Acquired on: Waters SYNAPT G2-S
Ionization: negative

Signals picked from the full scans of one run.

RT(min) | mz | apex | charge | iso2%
0.61 | 276.956 | 1.1e4 | - | -
0.61 | 216.969 | 6.9e3 | - | -
0.61 | 200.974 | 5.4e3 | - | -
0.61 | 116.986 | 5.3e3 | - | -
0.61 | 454.929 | 4.9e3 | - | -
0.61 | 228.969 | 3.9e3 | - | -
0.61 | 198.958 | 3.8e3 | - | -
0.63 | 164.935 | 2.7e4 | 1 | -
0.63 | 136.939 | 1.1e4 | - | -
0.63 | 232.923 | 8.5e3 | - | -
0.67 | 276.850 | 2.2e4 | - | -
0.67 | 355.089 | 1.1e4 | - | -
0.67 | 298.931 | 6.0e3 | - | -
0.67 | 526.739 | 4.4e3 | - | -
0.67 | 251.052 | 3.6e3 | - | -
0.67 | 113.024 | 3.5e3 | - | -
0.67 | 181.029 | 3.5e3 | - | -
0.68 | 411.077 | 9.9e3 | - | -
0.68 | 217.119 | 6.3e3 | - | -
0.68 | 409.061 | 5.6e3 | - | -
0.68 | 425.035 | 3.8e3 | - | -
0.71 | 124.007 | 3.1e4 | - | -
0.71 | 165.040 | 2.9e4 | 1 | -
0.71 | 181.071 | 1.2e4 | - | -
0.71 | 135.029 | 1.2e4 | - | -
0.71 | 151.060 | 5.0e3 | - | -
0.71 | 201.124 | 4.3e3 | - | -
0.71 | 168.077 | 3.2e3 | - | -
0.73 | 300.040 | 2.3e4 | 1 | -
0.73 | 179.056 | 2.0e4 | 1 | -
0.73 | 177.040 | 1.6e4 | 1 | -
0.73 | 157.036 | 1.5e4 | - | -
0.73 | 373.040 | 9.4e3 | - | -
0.73 | 124.991 | 9.4e3 | - | -
0.73 | 389.014 | 7.6e3 | - | -
0.73 | 145.098 | 7.3e3 | - | -
0.73 | 212.023 | 6.5e3 | - | -
0.73 | 149.045 | 5.7e3 | - | -
0.73 | 357.105 | 5.5e3 | - | -
0.73 | 155.046 | 4.8e3 | - | -
0.73 | 180.033 | 3.9e3 | - | -
0.73 | 114.030 | 3.4e3 | - | -
0.73 | 370.911 | 3.2e3 | - | -
0.75 | 377.086 | 2.5e4 | - | -
0.75 | 835.290 | 1.1e4 | 1 | 11
0.75 | 379.084 | 8.7e3 | - | -
0.75 | 451.112 | 6.7e3 | - | -
0.75 | 424.976 | 5.5e3 | - | -
0.75 | 168.998 | 3.5e3 | - | -
0.75 | 133.014 | 3.4e3 | - | -
0.75 | 182.012 | 3.3e3 | - | -
0.76 | 442.984 | 1.9e4 | - | -
0.76 | 427.009 | 1.2e4 | - | -
0.76 | 464.966 | 1.2e4 | - | -
0.76 | 480.941 | 8.7e3 | - | -
0.76 | 458.960 | 6.2e3 | - | -
0.76 | 562.935 | 4.7e3 | - | -
0.76 | 571.094 | 4.4e3 | - | -
0.76 | 196.073 | 3.9e3 | - | -
0.76 | 332.950 | 3.6e3 | - | -
0.76 | 578.907 | 3.3e3 | - | -
0.78 | 421.004 | 1.2e4 | - | -
0.78 | 130.998 | 8.8e3 | - | -
0.78 | 359.024 | 6.8e3 | - | -
0.78 | 325.007 | 5.5e3 | - | -
0.78 | 369.020 | 3.4e3 | - | -
0.80 | 271.991 | 1.8e4 | 1 | 11
0.80 | 310.970 | 8.1e3 | - | -
0.81 | 273.025 | 1.1e4 | 1 | -
0.81 | 337.078 | 9.4e3 | 1 | -
0.81 | 583.170 | 8.4e3 | - | -
0.81 | 391.034 | 5.9e3 | - | -
0.81 | 253.002 | 5.9e3 | - | -
0.81 | 223.040 | 5.8e3 | - | -
0.81 | 876.316 | 5.6e3 | 1 | -
0.81 | 225.007 | 5.0e3 | - | -
0.81 | 376.137 | 4.6e3 | - | -
0.81 | 197.012 | 4.4e3 | - | -
0.81 | 601.138 | 4.3e3 | - | -
0.81 | 325.078 | 4.1e3 | - | -
0.81 | 293.082 | 3.9e3 | - | -
0.83 | 211.028 | 1.8e4 | - | -
0.83 | 514.118 | 1.7e4 | - | -
0.83 | 194.997 | 1.6e4 | 1 | -
0.83 | 145.061 | 1.2e4 | - | -
0.83 | 222.008 | 1.2e4 | 1 | -
0.83 | 168.014 | 9.7e3 | 1 | 50
0.83 | 127.051 | 9.2e3 | - | -
0.83 | 208.028 | 9.1e3 | 1 | -
0.83 | 174.040 | 8.7e3 | 1 | -
0.83 | 169.061 | 8.3e3 | - | -
0.83 | 142.998 | 8.0e3 | - | -
0.83 | 125.071 | 7.2e3 | - | -
0.83 | 158.925 | 4.9e3 | - | -
0.83 | 378.105 | 4.8e3 | - | -
0.83 | 473.164 | 4.8e3 | - | -
0.83 | 253.050 | 4.6e3 | - | -
0.83 | 570.176 | 4.0e3 | - | -
0.83 | 112.003 | 3.9e3 | - | -
0.83 | 307.067 | 3.4e3 | - | -
